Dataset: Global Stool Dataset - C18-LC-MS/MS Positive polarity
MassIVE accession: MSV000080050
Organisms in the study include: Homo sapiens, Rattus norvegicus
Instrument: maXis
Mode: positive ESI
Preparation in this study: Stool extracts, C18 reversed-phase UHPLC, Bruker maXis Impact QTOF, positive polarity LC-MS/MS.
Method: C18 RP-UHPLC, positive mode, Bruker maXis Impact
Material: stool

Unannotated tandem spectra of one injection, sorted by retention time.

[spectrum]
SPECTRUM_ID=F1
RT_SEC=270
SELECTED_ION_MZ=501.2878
m/z	rel. int. [%]
133.084	100
111.043	67
180.100	48
177.111	47
498.260	35
155.068	34
199.096	31
137.057	27
499.254	26
195.120	20
331.173	20
175.094	20
136.075	18
498.744	18
159.098	17
151.093	17
243.122	16
107.050	16

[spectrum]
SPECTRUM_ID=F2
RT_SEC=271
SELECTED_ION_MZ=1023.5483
m/z	rel. int. [%]
1023.550	100
331.170	2
287.145	2
133.087	2
177.111	2
155.070	1
180.100	1
243.123	1
111.043	1
1002.567	1
134.087	1
137.057	1
133.111	1
221.138	1
239.154	1
135.106	1
464.264	1
288.152	1

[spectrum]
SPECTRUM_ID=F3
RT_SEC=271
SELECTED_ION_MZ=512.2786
m/z	rel. int. [%]
393.207	100
261.130	83
349.179	74
437.231	73
217.103	60
133.084	58
180.099	53
305.155	51
430.327	46
177.111	45
155.070	45
229.153	37
199.096	32
394.211	32
129.102	31
481.255	27
143.117	25
183.148	25

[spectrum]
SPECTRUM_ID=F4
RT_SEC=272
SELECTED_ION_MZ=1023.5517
m/z	rel. int. [%]
1023.552	100
133.084	4
244.128	2
303.173	2
155.074	2
288.150	2
99.045	2
287.142	1
151.102	1
129.104	1
803.390	1
180.102	1
200.099	1
243.117	1
375.204	1
317.161	1
283.178	1
419.185	1

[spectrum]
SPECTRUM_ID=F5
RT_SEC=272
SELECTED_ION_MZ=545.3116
m/z	rel. int. [%]
542.777	100
542.276	75
133.085	47
180.102	32
543.277	29
111.042	20
155.070	19
243.121	18
520.256	18
261.130	16
177.111	16
520.755	15
199.096	14
393.206	14
137.058	14
543.776	13
195.121	12
287.146	11

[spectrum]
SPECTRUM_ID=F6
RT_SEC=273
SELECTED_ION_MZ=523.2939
m/z	rel. int. [%]
133.085	100
520.765	55
520.265	53
177.110	50
155.069	41
111.042	35
199.095	34
180.100	29
137.057	25
287.146	19
195.121	15
239.146	14
95.048	13
393.209	13
243.122	12
99.043	12
521.262	11
220.121	11

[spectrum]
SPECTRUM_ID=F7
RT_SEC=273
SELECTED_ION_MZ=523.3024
m/z	rel. int. [%]
133.085	100
111.043	66
155.070	43
177.111	35
520.766	34
199.095	31
180.101	29
220.118	28
137.058	28
243.121	26
195.123	20
520.261	19
99.043	18
287.148	18
113.058	15
151.096	13
125.059	12
239.147	12

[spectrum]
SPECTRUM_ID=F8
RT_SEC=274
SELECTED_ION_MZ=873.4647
m/z	rel. int. [%]
873.466	100
133.086	2
177.111	1
180.098	1
870.503	1
853.495	1
869.524	1
173.075	1
155.068	1
287.151	1
229.155	1
293.190	1
648.289	1
131.073	1
151.095	1
178.118	1

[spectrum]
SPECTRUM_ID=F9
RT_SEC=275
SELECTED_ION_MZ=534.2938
m/z	rel. int. [%]
261.130	100
349.181	82
393.209	79
133.085	75
305.157	70
217.104	69
437.234	63
180.102	57
177.110	36
111.043	33
394.203	33
155.068	30
481.260	29
173.076	25
331.174	25
503.239	24
199.095	24
438.232	23

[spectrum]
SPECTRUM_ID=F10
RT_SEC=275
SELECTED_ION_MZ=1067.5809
m/z	rel. int. [%]
1067.583	100
133.086	2
180.100	2
1046.605	2
178.114	2
243.121	1
137.061	1
181.089	1
177.110	1
331.174	1
287.144	1
383.219	1
420.225	1
134.087	1
332.178	1
1064.642	1
419.221	1
221.134	1

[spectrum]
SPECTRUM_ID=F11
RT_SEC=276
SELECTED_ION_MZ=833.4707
m/z	rel. int. [%]
833.472	100
830.447	4
829.435	3
187.106	3
180.101	3
133.085	2
303.172	2
831.447	2
215.136	2
136.079	1
177.109	1
344.176	1
129.103	1
175.094	1
178.114	1
168.100	1
460.219	1
134.088	1

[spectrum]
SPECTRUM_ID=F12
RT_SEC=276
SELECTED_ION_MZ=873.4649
m/z	rel. int. [%]
873.467	100
180.103	5
129.102	4
305.185	4
181.107	3
133.084	3
852.489	3
185.087	3
293.184	3
492.237	3
155.079	2
303.162	2
213.123	2
95.046	2
272.060	2
215.134	2
265.143	2
173.130	2

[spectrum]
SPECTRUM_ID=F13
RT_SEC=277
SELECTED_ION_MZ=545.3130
m/z	rel. int. [%]
133.085	100
542.779	61
542.273	47
155.070	36
177.111	35
111.043	31
199.095	30
137.059	23
243.122	22
543.279	20
437.234	18
180.101	17
195.123	16
151.096	14
287.147	13
331.175	13
393.208	12
283.176	12

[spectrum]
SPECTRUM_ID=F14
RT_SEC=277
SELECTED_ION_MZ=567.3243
m/z	rel. int. [%]
564.791	100
564.290	89
133.085	67
565.292	42
177.110	23
155.071	20
349.182	16
393.207	14
287.148	13
199.094	13
261.131	13
565.794	12
111.044	12
180.101	12
137.061	11
542.780	10
243.121	10
331.172	10

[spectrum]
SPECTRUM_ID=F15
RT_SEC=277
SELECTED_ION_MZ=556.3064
m/z	rel. int. [%]
180.101	100
133.085	95
393.208	67
349.182	64
261.130	58
305.155	55
217.103	55
437.234	52
243.123	34
177.111	31
111.044	30
155.068	28
137.059	26
287.145	26
199.094	25
459.217	24
173.076	23
195.123	20

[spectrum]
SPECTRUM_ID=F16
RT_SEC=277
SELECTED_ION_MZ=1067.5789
m/z	rel. int. [%]
1067.582	100
180.102	6
177.110	5
303.162	3
133.085	3
375.194	3
244.143	3
243.121	3
331.175	2
376.207	2
270.106	2
418.199	2
141.051	2
327.166	2
288.150	2
287.147	2
305.187	2
558.272	2

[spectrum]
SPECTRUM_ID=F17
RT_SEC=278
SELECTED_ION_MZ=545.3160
m/z	rel. int. [%]
133.085	100
111.044	41
155.069	30
137.058	30
177.112	29
199.095	23
180.101	19
195.121	18
542.780	17
287.147	16
243.123	15
113.058	13
542.275	12
239.150	11
131.069	11
331.172	10
151.094	10
175.095	9

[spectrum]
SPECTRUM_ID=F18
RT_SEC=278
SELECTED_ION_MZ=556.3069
m/z	rel. int. [%]
133.085	100
393.208	96
349.181	81
180.102	72
305.156	67
261.130	67
437.235	66
217.103	60
177.110	53
481.263	51
155.070	44
243.119	42
199.094	30
438.237	29
137.059	29
111.044	28
173.078	28
287.147	27

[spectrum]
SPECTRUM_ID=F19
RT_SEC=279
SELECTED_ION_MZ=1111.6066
m/z	rel. int. [%]
1111.606	100
133.085	4
177.109	3
243.123	2
331.178	2
155.069	2
419.225	2
375.196	1
287.147	1
1107.648	1
269.142	1
1090.628	1
178.114	1
464.249	1
137.059	1
1108.653	1
332.176	1
180.100	1

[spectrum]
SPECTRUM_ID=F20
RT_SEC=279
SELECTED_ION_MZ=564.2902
m/z	rel. int. [%]
564.290	100
133.085	13
393.207	8
349.182	8
542.278	8
437.232	7
180.102	7
177.111	7
542.782	6
261.129	6
155.070	5
277.094	5
481.260	5
217.105	5
305.155	4
233.067	3
543.285	3
287.147	3

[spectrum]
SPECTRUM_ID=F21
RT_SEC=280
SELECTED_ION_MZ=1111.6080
m/z	rel. int. [%]
1111.607	100
133.085	6
177.114	4
155.071	3
287.148	2
331.174	2
1090.632	2
243.122	2
134.089	2
332.173	2
199.092	2
288.151	2
375.198	1
1108.657	1
244.124	1
265.155	1
221.138	1
376.202	1

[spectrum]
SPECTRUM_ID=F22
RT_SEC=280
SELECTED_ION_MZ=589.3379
m/z	rel. int. [%]
133.085	100
586.805	95
586.303	74
177.110	38
111.043	34
155.068	32
587.306	30
180.100	25
331.174	24
375.198	22
243.122	21
587.805	19
195.121	17
437.234	16
287.147	16
327.202	16
199.095	16
137.059	16

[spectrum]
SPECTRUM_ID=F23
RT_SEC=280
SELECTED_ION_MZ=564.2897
m/z	rel. int. [%]
564.291	100
133.085	26
111.044	18
177.111	17
155.069	16
393.207	14
180.101	13
437.232	11
261.129	11
305.155	10
233.067	10
287.146	10
277.095	9
217.105	9
137.059	8
542.284	8
481.257	8
331.173	7

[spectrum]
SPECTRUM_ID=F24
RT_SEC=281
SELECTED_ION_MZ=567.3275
m/z	rel. int. [%]
133.085	100
177.111	39
111.043	35
155.069	32
564.291	32
564.788	31
137.058	29
199.095	29
239.146	19
287.145	18
243.121	18
113.059	16
565.294	16
195.121	15
331.171	14
99.044	13
131.068	13
95.049	11

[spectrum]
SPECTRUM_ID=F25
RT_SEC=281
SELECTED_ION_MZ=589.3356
m/z	rel. int. [%]
586.805	100
586.300	77
133.085	42
587.305	41
177.111	23
261.130	15
155.069	14
587.806	14
349.179	11
195.120	11
305.154	11
180.100	11
564.281	10
393.208	10
437.231	9
243.121	9
199.094	9
217.103	9

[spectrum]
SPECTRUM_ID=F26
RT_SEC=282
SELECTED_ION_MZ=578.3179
m/z	rel. int. [%]
133.085	100
437.234	92
349.180	81
393.206	75
305.156	72
261.129	68
481.262	59
177.111	44
111.044	43
217.104	40
180.101	36
137.060	33
287.146	32
173.077	32
155.069	32
243.122	31
199.095	29
525.286	24

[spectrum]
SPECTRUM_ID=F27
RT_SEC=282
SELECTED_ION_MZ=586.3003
m/z	rel. int. [%]
586.302	100
133.085	22
393.207	8
437.233	8
349.180	8
564.287	7
261.128	7
177.111	6
180.102	6
564.788	5
111.043	5
217.103	5
305.154	5
481.259	4
277.095	4
243.124	4
287.146	4
525.286	3

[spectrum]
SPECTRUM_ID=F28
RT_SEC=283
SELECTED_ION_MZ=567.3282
m/z	rel. int. [%]
133.085	100
177.111	47
111.043	29
155.069	26
137.058	21
199.095	18
239.149	17
180.100	17
287.146	16
113.060	15
175.095	13
243.120	13
195.121	13
99.044	11
331.176	11
564.790	11
131.069	11
564.292	10

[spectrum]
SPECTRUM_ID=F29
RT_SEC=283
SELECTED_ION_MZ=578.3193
m/z	rel. int. [%]
305.156	100
437.233	100
349.182	98
393.207	97
133.085	96
261.129	66
177.111	54
217.103	48
481.259	47
180.100	38
195.120	33
155.069	32
111.043	32
525.284	28
243.122	27
477.223	25
394.207	24
199.095	23

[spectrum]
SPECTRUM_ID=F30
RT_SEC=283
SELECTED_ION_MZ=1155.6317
m/z	rel. int. [%]
1155.633	100
133.084	9
177.110	4
375.198	3
243.119	3
287.147	3
331.172	2
1151.688	2
1152.664	2
134.088	2
376.201	2
199.093	1
283.171	1
265.159	1
327.198	1
332.174	1
353.205	1
178.115	1

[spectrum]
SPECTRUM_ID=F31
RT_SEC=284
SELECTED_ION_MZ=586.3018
m/z	rel. int. [%]
586.302	100
133.085	22
393.207	10
177.112	9
261.132	9
180.100	7
349.182	7
564.787	7
564.286	7
437.234	6
481.257	6
305.154	6
155.069	6
525.287	6
277.097	6
217.104	5
287.144	5
137.057	4

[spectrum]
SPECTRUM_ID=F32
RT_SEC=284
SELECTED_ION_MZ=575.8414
m/z	rel. int. [%]
133.085	100
393.209	81
437.233	69
349.180	56
481.260	52
305.155	48
261.128	42
177.110	42
111.043	40
217.104	35
180.101	34
287.146	23
243.120	23
195.120	22
137.060	21
394.209	21
525.290	21
155.070	21

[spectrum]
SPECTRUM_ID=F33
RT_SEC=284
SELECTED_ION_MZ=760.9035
m/z	rel. int. [%]
201.124	100
219.134	67
229.119	39
173.092	25
344.144	17
272.160	16
445.191	15
498.219	14
516.229	13
145.097	12
129.103	12
616.320	11
580.804	11
200.102	10
427.181	10
202.126	10
581.301	10
173.128	9

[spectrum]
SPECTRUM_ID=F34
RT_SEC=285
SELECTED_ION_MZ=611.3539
m/z	rel. int. [%]
608.819	100
608.319	80
133.086	61
609.321	54
344.171	36
177.111	34
343.167	24
609.822	17
155.070	16
111.044	14
180.100	14
199.096	13
261.131	12
349.183	11
331.175	11
239.149	11
375.198	11
437.238	10

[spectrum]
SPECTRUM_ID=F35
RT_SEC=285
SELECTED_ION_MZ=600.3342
m/z	rel. int. [%]
133.085	100
393.208	68
437.234	67
305.157	56
349.183	53
217.104	52
261.130	46
177.111	34
292.096	32
481.261	32
293.098	26
180.100	24
155.069	23
331.174	22
199.095	20
287.145	20
243.122	19
175.096	18

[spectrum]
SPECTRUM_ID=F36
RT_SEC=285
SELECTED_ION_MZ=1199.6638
m/z	rel. int. [%]
1199.664	100
177.112	8
133.086	7
1196.705	3
331.175	3
287.145	2
1195.701	2
221.134	2
243.122	2
375.202	2
305.184	2
199.090	2
155.070	2
332.179	1
1178.671	1
137.058	1
1179.687	1
134.091	1

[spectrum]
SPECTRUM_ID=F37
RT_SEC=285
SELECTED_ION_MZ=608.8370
m/z	rel. int. [%]
133.085	100
343.165	94
344.172	81
177.112	45
393.209	33
481.261	33
345.174	28
437.236	28
305.156	27
155.070	27
261.131	25
180.101	24
586.304	24
111.044	21
277.095	20
287.148	19
243.124	17
349.182	17

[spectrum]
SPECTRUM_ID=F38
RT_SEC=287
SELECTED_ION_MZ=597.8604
m/z	rel. int. [%]
292.097	100
133.086	72
393.210	47
437.237	46
481.265	45
305.157	37
261.130	32
177.112	30
349.183	29
180.102	23
217.104	23
155.070	22
472.246	19
525.292	18
345.180	16
287.148	16
470.269	15
137.060	15

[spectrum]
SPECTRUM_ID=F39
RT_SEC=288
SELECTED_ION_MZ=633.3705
m/z	rel. int. [%]
133.087	100
630.836	63
630.336	62
177.113	45
631.337	34
155.071	20
137.059	19
631.835	18
180.102	16
199.098	15
111.045	15
287.149	15
243.123	15
283.179	13
349.185	12
305.158	11
375.202	11
463.253	10

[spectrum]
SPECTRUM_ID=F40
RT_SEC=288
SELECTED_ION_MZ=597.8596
m/z	rel. int. [%]
292.098	100
133.087	70
349.186	53
393.212	50
437.239	50
481.265	49
177.113	45
305.158	44
261.133	38
472.250	28
525.290	27
155.070	27
111.044	23
239.151	23
217.104	22
180.102	21
345.183	20
243.123	19

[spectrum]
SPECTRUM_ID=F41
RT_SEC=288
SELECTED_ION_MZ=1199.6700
m/z	rel. int. [%]
1199.671	100
133.086	9
177.111	6
303.169	4
287.150	3
131.071	3
463.253	3
331.180	3
199.097	2
1197.712	2
289.158	2
221.141	2
263.151	2
375.198	2
419.226	2
551.328	2
243.123	2
201.106	2

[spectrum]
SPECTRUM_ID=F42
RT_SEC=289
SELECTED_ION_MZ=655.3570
m/z	rel. int. [%]
655.357	100
652.345	38
652.851	35
653.350	31
133.087	23
177.112	13
437.239	12
481.262	10
180.102	9
261.135	8
305.160	7
134.089	7
653.855	7
393.213	6
287.152	6
525.297	5
349.187	5
137.059	5

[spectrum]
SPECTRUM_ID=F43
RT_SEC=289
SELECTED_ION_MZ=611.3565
m/z	rel. int. [%]
133.086	100
345.179	47
177.111	43
470.265	36
155.069	28
344.171	27
111.044	25
486.259	25
343.166	21
608.817	21
199.095	18
113.059	18
137.060	18
609.319	17
608.320	16
195.123	16
239.150	14
175.094	13

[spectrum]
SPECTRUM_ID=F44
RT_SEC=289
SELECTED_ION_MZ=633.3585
m/z	rel. int. [%]
343.165	100
630.832	31
630.331	29
344.169	18
631.335	15
133.085	12
177.112	8
511.228	6
467.241	6
631.834	6
437.237	6
510.222	5
481.259	4
349.182	4
305.157	4
466.234	4

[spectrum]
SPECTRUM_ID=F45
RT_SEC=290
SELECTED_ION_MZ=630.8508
m/z	rel. int. [%]
343.164	100
133.086	81
437.235	39
177.112	37
481.260	36
393.209	33
305.156	28
349.181	25
180.100	23
608.314	20
217.104	20
261.130	19
155.070	18
111.043	17
287.146	16
525.288	15
608.822	14
137.059	14

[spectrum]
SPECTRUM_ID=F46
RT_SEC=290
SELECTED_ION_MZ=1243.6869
m/z	rel. int. [%]
1243.690	100
133.086	10
177.111	7
331.173	4
375.199	3
332.175	3
1222.691	2
287.148	2
419.230	2
1239.749	2
178.118	2
221.135	2
134.088	1
200.099	1
288.152	1
463.251	1
1238.749	1
113.058	1

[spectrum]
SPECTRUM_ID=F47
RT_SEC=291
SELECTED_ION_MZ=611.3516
m/z	rel. int. [%]
133.085	100
470.262	44
345.177	42
177.110	34
344.171	30
486.255	29
343.163	20
137.058	18
155.069	15
111.043	15
609.321	15
180.100	14
243.120	14
471.263	14
175.096	13
487.257	13
287.147	12
113.058	11

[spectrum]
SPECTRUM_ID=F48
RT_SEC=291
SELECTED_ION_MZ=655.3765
m/z	rel. int. [%]
133.085	100
652.337	58
652.843	58
177.110	44
653.340	36
155.069	18
221.137	16
653.835	15
331.171	14
419.224	13
111.043	12
243.123	10
175.095	10
349.182	9
437.236	9
137.058	9
305.157	9
375.200	9

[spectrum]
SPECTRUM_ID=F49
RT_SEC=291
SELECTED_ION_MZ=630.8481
m/z	rel. int. [%]
133.085	100
343.162	47
177.110	44
437.232	26
155.069	26
199.095	23
137.058	23
111.043	21
195.119	19
305.156	18
481.258	18
393.205	18
239.147	16
525.282	15
180.101	15
175.093	15
243.121	15
287.146	14

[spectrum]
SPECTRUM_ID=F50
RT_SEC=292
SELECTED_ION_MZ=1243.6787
m/z	rel. int. [%]
1243.682	100
177.110	7
133.084	5
305.183	4
1239.717	4
287.148	3
134.089	3
180.101	3
331.173	3
1222.691	2
375.199	2
303.169	2
1221.706	2
288.163	2
225.112	2
419.226	2
99.042	2
175.099	2

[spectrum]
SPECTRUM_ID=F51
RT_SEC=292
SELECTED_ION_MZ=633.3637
m/z	rel. int. [%]
133.084	100
343.162	86
177.110	41
155.068	23
630.827	21
630.326	20
344.166	20
111.043	19
199.094	17
137.059	17
243.118	16
287.145	15
631.326	15
131.068	14
175.094	10
375.196	10
195.121	10
331.172	9

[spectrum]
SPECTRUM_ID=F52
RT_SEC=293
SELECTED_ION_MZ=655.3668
m/z	rel. int. [%]
652.338	100
652.840	85
133.085	46
653.341	42
177.110	26
653.844	15
437.231	14
393.204	14
481.259	11
261.129	11
349.181	11
331.171	10
525.280	9
305.154	9
180.101	9
199.094	8
111.043	8
375.198	8

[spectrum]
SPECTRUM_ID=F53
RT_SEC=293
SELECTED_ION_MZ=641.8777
m/z	rel. int. [%]
133.084	100
177.110	53
305.153	44
437.230	42
349.180	37
393.204	36
481.257	30
261.130	24
199.094	21
525.283	20
217.102	19
287.145	18
111.042	18
243.120	18
155.067	17
137.059	16
180.099	15
331.171	14

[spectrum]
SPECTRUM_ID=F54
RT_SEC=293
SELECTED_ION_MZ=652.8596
m/z	rel. int. [%]
133.085	100
177.110	54
437.230	42
481.258	37
393.206	36
349.179	31
305.153	27
261.128	26
287.147	18
630.826	18
217.103	18
243.120	18
111.043	18
175.093	16
525.285	16
199.094	15
331.171	13
155.068	13

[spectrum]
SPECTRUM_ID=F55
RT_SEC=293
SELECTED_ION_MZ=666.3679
m/z	rel. int. [%]
133.084	100
437.231	81
481.258	61
393.206	60
180.101	60
177.111	53
349.180	47
261.128	42
155.069	34
305.155	33
525.282	22
111.042	21
569.307	21
375.197	21
221.137	20
137.057	20
217.099	19
283.169	19

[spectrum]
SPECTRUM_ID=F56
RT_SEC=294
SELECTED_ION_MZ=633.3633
m/z	rel. int. [%]
343.161	100
133.085	57
177.109	28
344.165	22
155.069	12
111.042	11
630.326	10
137.058	10
195.119	9
113.058	9
287.145	8
630.827	8
199.094	8
134.088	7
243.120	7
239.146	7
331.171	7
375.195	7

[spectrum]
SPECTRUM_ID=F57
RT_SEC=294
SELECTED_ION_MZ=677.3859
m/z	rel. int. [%]
133.084	100
177.110	60
674.349	58
675.349	39
674.849	36
155.069	28
111.044	19
375.194	16
287.144	15
675.850	14
199.094	13
283.173	12
137.057	12
243.119	12
239.146	11
419.221	11
134.086	11
437.226	10

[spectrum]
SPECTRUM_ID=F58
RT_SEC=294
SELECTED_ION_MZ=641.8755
m/z	rel. int. [%]
133.083	100
344.167	48
345.170	47
437.231	46
177.110	39
393.203	31
525.284	30
349.178	29
638.322	26
481.256	25
261.129	22
305.153	21
639.320	20
346.174	20
155.068	19
217.101	19
343.159	18
180.100	17

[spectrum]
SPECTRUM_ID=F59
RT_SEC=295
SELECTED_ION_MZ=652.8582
m/z	rel. int. [%]
133.084	100
177.110	48
437.229	26
481.255	23
287.146	21
155.067	21
111.043	20
199.094	20
305.153	18
137.058	17
349.179	17
393.206	15
331.172	14
525.284	14
113.059	13
261.128	12
243.120	11
239.146	11

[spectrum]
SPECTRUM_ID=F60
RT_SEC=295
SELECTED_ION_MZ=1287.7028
m/z	rel. int. [%]
1287.703	100
133.084	9
177.109	7
221.134	3
155.072	3
637.315	3
331.171	3
375.196	3
287.142	3
463.253	2
178.111	2
288.142	2
180.099	2
201.111	2
305.172	2
175.086	2
134.086	2
376.201	2
